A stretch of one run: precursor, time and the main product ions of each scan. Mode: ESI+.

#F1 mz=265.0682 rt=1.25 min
#1 53.9944 / 2
#2 56.0545 / 2
#3 60.0606 / 2
#4 70.0652 / 3
#5 87.0441 / 3
#6 111.0802 / 3
#7 116.9721 / 2
#8 123.0436 / 5
#9 144.1388 / 2
#10 173.0598 / 3
#11 201.0561 / 3
#12 225.1093 / 5
#13 265.0678 / 100

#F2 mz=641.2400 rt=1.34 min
#1 63.0119 / 4
#2 66.9644 / 4
#3 126.0221 / 100
#4 169.9660 / 5
#5 311.1789 / 6
#6 329.1900 / 21
#7 335.1992 / 7
#8 347.2008 / 28
#9 365.2099 / 9
#10 385.8221 / 6
#11 472.2173 / 8
#12 490.2223 / 8
#13 520.1637 / 6
#14 526.2486 / 9

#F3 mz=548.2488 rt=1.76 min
#1 70.0655 / 44
#2 71.0495 / 50
#3 79.0545 / 73
#4 81.0337 / 57
#5 81.0701 / 84
#6 83.0493 / 50
#7 85.0286 / 42
#8 88.0395 / 45
#9 91.0542 / 73
#10 93.0699 / 79
#11 95.0492 / 79
#12 95.0855 / 52
#13 97.0649 / 55
#14 105.0700 / 75
#15 107.0491 / 61
#16 107.0856 / 43
#17 109.0648 / 100
#18 117.0700 / 67
#19 119.0857 / 64
#20 121.0648 / 54
#21 122.0269 / 93
#22 123.0805 / 58
#23 126.0219 / 66
#24 129.0701 / 48
#25 131.0856 / 61
#26 132.0113 / 82
#27 133.0648 / 40
#28 135.0806 / 49
#29 143.0857 / 52
#30 145.1009 / 41
#31 147.0806 / 49
#32 149.0963 / 39
#33 151.0755 / 42
#34 157.1016 / 47
#35 161.0961 / 41
#36 232.0632 / 47

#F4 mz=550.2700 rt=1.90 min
#1 67.0546 / 50
#2 71.0495 / 59
#3 79.0544 / 80
#4 81.0337 / 53
#5 81.0701 / 91
#6 83.0494 / 48
#7 88.0394 / 44
#8 91.0543 / 72
#9 93.0700 / 100
#10 95.0492 / 97
#11 95.0855 / 63
#12 97.0648 / 78
#13 105.0699 / 79
#14 107.0492 / 52
#15 107.0856 / 72
#16 109.0649 / 97
#17 117.0699 / 54
#18 119.0855 / 84
#19 121.0649 / 46
#20 121.1011 / 50
#21 122.0271 / 86
#22 123.0805 / 64
#23 126.0219 / 78
#24 131.0856 / 78
#25 133.0651 / 45
#26 133.1011 / 55
#27 135.0804 / 75
#28 137.0965 / 48
#29 143.0856 / 49
#30 145.1013 / 59
#31 147.0804 / 45
#32 149.0963 / 58
#33 157.1011 / 42
#34 159.1171 / 42
#35 447.3476 / 48
#36 532.2562 / 45

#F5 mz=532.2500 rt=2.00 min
#1 67.0546 / 51
#2 71.0495 / 56
#3 74.0967 / 87
#4 79.0545 / 77
#5 81.0701 / 76
#6 83.0494 / 41
#7 88.0395 / 42
#8 91.0543 / 67
#9 93.0700 / 89
#10 95.0492 / 64
#11 95.0855 / 58
#12 97.0648 / 40
#13 105.0699 / 100
#14 107.0493 / 43
#15 107.0856 / 76
#16 109.0649 / 76
#17 117.0699 / 71
#18 119.0856 / 76
#19 121.0649 / 45
#20 121.1012 / 39
#21 122.0271 / 64
#22 123.0805 / 46
#23 126.0220 / 72
#24 129.0699 / 55
#25 131.0855 / 76
#26 132.0114 / 44
#27 133.1012 / 55
#28 135.0805 / 56
#29 143.0857 / 43
#30 145.1012 / 63
#31 147.0806 / 48
#32 149.0963 / 43
#33 157.1012 / 44
#34 159.1169 / 38
#35 161.0963 / 39
#36 169.1011 / 38

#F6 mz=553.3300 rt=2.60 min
#1 69.0339 / 49
#2 81.0701 / 77
#3 83.0494 / 39
#4 93.0700 / 77
#5 95.0492 / 58
#6 95.0856 / 89
#7 97.0648 / 40
#8 105.0699 / 47
#9 107.0856 / 100
#10 109.0650 / 56
#11 109.1013 / 94
#12 119.0856 / 70
#13 121.0649 / 35
#14 121.1012 / 79
#15 123.0804 / 80
#16 123.1167 / 39
#17 125.0962 / 50
#18 131.0858 / 41
#19 133.1012 / 79
#20 135.0804 / 46
#21 135.1169 / 50
#22 137.0960 / 52
#23 145.1012 / 65
#24 147.1169 / 58
#25 148.0039 / 38
#26 149.0964 / 47
#27 157.1012 / 43
#28 159.1167 / 65
#29 161.1328 / 38
#30 163.1119 / 41
#31 171.1168 / 33
#32 173.1325 / 39
#33 175.1115 / 33
#34 205.1225 / 34
#35 516.3332 / 35
#36 534.3433 / 44

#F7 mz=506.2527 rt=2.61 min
#1 81.0701 / 57
#2 89.0598 / 45
#3 93.0699 / 42
#4 95.0492 / 25
#5 95.0856 / 62
#6 97.0648 / 42
#7 105.0699 / 28
#8 107.0856 / 59
#9 109.0649 / 38
#10 109.1013 / 62
#11 119.0855 / 40
#12 121.1012 / 73
#13 123.0805 / 35
#14 123.1169 / 25
#15 125.0961 / 34
#16 127.1120 / 26
#17 133.1012 / 51
#18 135.1167 / 27
#19 137.0962 / 29
#20 138.0551 / 49
#21 145.1011 / 40
#22 147.1171 / 35
#23 149.0962 / 32
#24 157.1013 / 29
#25 159.1166 / 48
#26 161.1326 / 24
#27 163.1119 / 27
#28 168.0658 / 23
#29 171.1166 / 24
#30 173.1326 / 27
#31 186.0760 / 24
#32 204.0867 / 53
#33 222.0585 / 27
#34 313.2155 / 34
#35 331.2268 / 50
#36 506.2564 / 100

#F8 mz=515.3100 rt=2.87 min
#1 67.0546 / 35
#2 81.0701 / 100
#3 85.0285 / 99
#4 85.0650 / 44
#5 93.0700 / 68
#6 95.0492 / 38
#7 95.0856 / 97
#8 99.0442 / 38
#9 99.0805 / 36
#10 105.0700 / 44
#11 107.0856 / 90
#12 109.0648 / 35
#13 109.1012 / 73
#14 119.0855 / 56
#15 121.1012 / 71
#16 123.0805 / 43
#17 125.0961 / 53
#18 126.0220 / 76
#19 127.0753 / 35
#20 127.1117 / 34
#21 131.0854 / 36
#22 133.1012 / 67
#23 135.1168 / 43
#24 137.0960 / 33
#25 145.1012 / 58
#26 147.1169 / 56
#27 149.0963 / 50
#28 149.1326 / 33
#29 157.1014 / 33
#30 159.1169 / 53
#31 161.1328 / 66
#32 165.0910 / 34
#33 167.1068 / 35
#34 183.1014 / 38
#35 447.3476 / 34
#36 515.3171 / 54

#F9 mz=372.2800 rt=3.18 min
#1 67.0546 / 70
#2 69.0338 / 32
#3 79.0544 / 32
#4 81.0701 / 100
#5 83.0857 / 35
#6 85.0649 / 47
#7 91.0541 / 37
#8 93.0700 / 58
#9 95.0856 / 94
#10 97.1012 / 36
#11 99.0440 / 48
#12 99.0804 / 40
#13 105.0700 / 47
#14 107.0855 / 74
#15 109.0648 / 32
#16 109.1013 / 87
#17 117.0699 / 52
#18 119.0855 / 58
#19 121.1012 / 54
#20 123.0805 / 40
#21 125.0962 / 60
#22 131.0857 / 45
#23 133.1011 / 80
#24 135.0804 / 30
#25 135.1169 / 37
#26 145.1012 / 40
#27 147.1169 / 50
#28 149.0963 / 50
#29 151.1119 / 35
#30 155.1067 / 33
#31 159.1169 / 40
#32 161.0961 / 55
#33 163.0392 / 51
#34 167.1065 / 48
#35 301.2158 / 36
#36 331.2266 / 35

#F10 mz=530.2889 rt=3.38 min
#1 67.0546 / 35
#2 71.0494 / 35
#3 81.0700 / 79
#4 83.0857 / 32
#5 85.0649 / 57
#6 93.0700 / 57
#7 95.0492 / 45
#8 95.0855 / 100
#9 97.0647 / 38
#10 97.1012 / 36
#11 99.0444 / 55
#12 105.0698 / 45
#13 107.0856 / 77
#14 109.0649 / 47
#15 109.1013 / 80
#16 111.0805 / 37
#17 119.0857 / 56
#18 121.1013 / 59
#19 123.0805 / 56
#20 125.0962 / 90
#21 127.1119 / 39
#22 133.1014 / 71
#23 143.1067 / 36
#24 145.1011 / 44
#25 147.1170 / 49
#26 149.0966 / 46
#27 151.1122 / 33
#28 155.1071 / 32
#29 159.1172 / 47
#30 161.1330 / 34
#31 163.1120 / 44
#32 171.1169 / 33
#33 173.1318 / 32
#34 409.2743 / 36
#35 447.3482 / 34
#36 530.2917 / 33

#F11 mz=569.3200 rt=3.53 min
#1 67.0548 / 37
#2 69.0703 / 46
#3 71.0494 / 43
#4 79.0547 / 37
#5 81.0701 / 78
#6 83.0492 / 39
#7 83.0857 / 36
#8 89.0598 / 45
#9 93.0701 / 76
#10 95.0856 / 100
#11 97.0650 / 38
#12 97.1012 / 55
#13 99.0442 / 43
#14 105.0697 / 39
#15 107.0856 / 99
#16 109.0647 / 41
#17 109.1012 / 80
#18 119.0856 / 60
#19 121.1012 / 55
#20 123.0805 / 72
#21 125.0962 / 96
#22 127.0753 / 36
#23 133.1012 / 57
#24 135.0803 / 41
#25 135.1165 / 40
#26 137.0961 / 45
#27 143.1066 / 59
#28 145.1009 / 43
#29 147.1168 / 43
#30 149.0967 / 37
#31 151.0756 / 45
#32 151.1118 / 38
#33 153.0913 / 41
#34 159.1178 / 42
#35 165.0911 / 37
#36 173.1319 / 37

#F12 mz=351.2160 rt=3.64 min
#1 67.0546 / 16
#2 69.0703 / 9
#3 71.0859 / 18
#4 79.0545 / 11
#5 81.0701 / 17
#6 83.0858 / 9
#7 89.0234 / 9
#8 91.0542 / 12
#9 93.0700 / 17
#10 95.0856 / 21
#11 99.0440 / 10
#12 99.0805 / 24
#13 105.0699 / 14
#14 107.0492 / 12
#15 107.0856 / 16
#16 109.1012 / 15
#17 113.0961 / 8
#18 119.0857 / 17
#19 121.1013 / 18
#20 123.0804 / 9
#21 125.0960 / 11
#22 133.1012 / 15
#23 135.1170 / 11
#24 143.0856 / 9
#25 145.1011 / 9
#26 147.1169 / 13
#27 149.0598 / 27
#28 149.0962 / 9
#29 157.1012 / 22
#30 159.1172 / 11
#31 161.0961 / 17
#32 165.0910 / 8
#33 197.0809 / 18
#34 253.1953 / 25
#35 333.2048 / 12
#36 351.2146 / 100

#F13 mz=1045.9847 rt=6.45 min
#1 56.0500 / 1
#2 60.0448 / 2
#3 67.0546 / 1
#4 69.0703 / 1
#5 79.0544 / 1
#6 81.0700 / 3
#7 82.0654 / 4
#8 93.0699 / 1
#9 95.0856 / 3
#10 109.1014 / 1
#11 121.1011 / 1
#12 224.2376 / 4
#13 236.2374 / 45
#14 237.2408 / 5
#15 250.2531 / 9
#16 252.2687 / 6
#17 254.2479 / 3
#18 256.2636 / 3
#19 262.2527 / 100
#20 263.2566 / 13
#21 264.2684 / 57
#22 265.2714 / 8
#23 280.2633 / 10
#24 282.2794 / 6
#25 474.4673 / 3
#26 492.4777 / 18
#27 493.4825 / 6
#28 500.4839 / 4
#29 518.4939 / 17
#30 519.4998 / 6

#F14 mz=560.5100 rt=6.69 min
#1 60.0445 / 2
#2 139.9869 / 3
#3 235.1309 / 10
#4 551.6185 / 2
#5 560.5061 / 100

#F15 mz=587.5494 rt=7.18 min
#1 259.8293 / 1
#2 587.5493 / 100

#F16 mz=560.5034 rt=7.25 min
#1 57.0702 / 2
#2 258.9309 / 2
#3 278.2815 / 3
#4 360.1851 / 3
#5 560.5072 / 100

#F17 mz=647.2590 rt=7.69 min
#1 90.9767 / 1
#2 142.9387 / 27
#3 164.9208 / 100
#4 232.9082 / 37

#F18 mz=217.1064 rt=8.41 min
#1 55.0545 / 2
#2 56.9653 / 4
#3 83.0493 / 3
#4 91.0540 / 3
#5 101.0599 / 6
#6 111.0441 / 26
#7 111.1172 / 3
#8 112.8545 / 3
#9 114.9719 / 4
#10 128.9506 / 6
#11 129.0699 / 3
#12 131.0014 / 41
#13 146.9626 / 3
#14 149.0123 / 100
#15 155.0704 / 30
#16 167.0229 / 22
#17 173.0806 / 36
#18 176.9722 / 17
#19 177.0072 / 78
#20 183.1019 / 4
#21 194.9437 / 44
#22 194.9825 / 4
#23 195.0176 / 10
#24 212.9527 / 4
#25 217.1056 / 77

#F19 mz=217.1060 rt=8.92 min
#1 55.0548 / 2
#2 56.9653 / 4
#3 83.0493 / 4
#4 84.9596 / 3
#5 89.0595 / 3
#6 98.9755 / 3
#7 101.0599 / 3
#8 111.0443 / 17
#9 111.1160 / 2
#10 128.9513 / 2
#11 129.0547 / 4
#12 129.0695 / 2
#13 131.0017 / 33
#14 149.0123 / 100
#15 155.0704 / 25
#16 157.0263 / 15
#17 167.0232 / 13
#18 173.0810 / 23
#19 176.9725 / 11
#20 177.0072 / 85
#21 194.9434 / 31
#22 194.9845 / 2
#23 195.0180 / 13
#24 199.0965 / 2
#25 217.1055 / 60

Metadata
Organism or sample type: Homo sapiens
MS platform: Q Exactive
Method: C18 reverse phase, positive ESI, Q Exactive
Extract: ethanol-water (9:1)
Material: feces
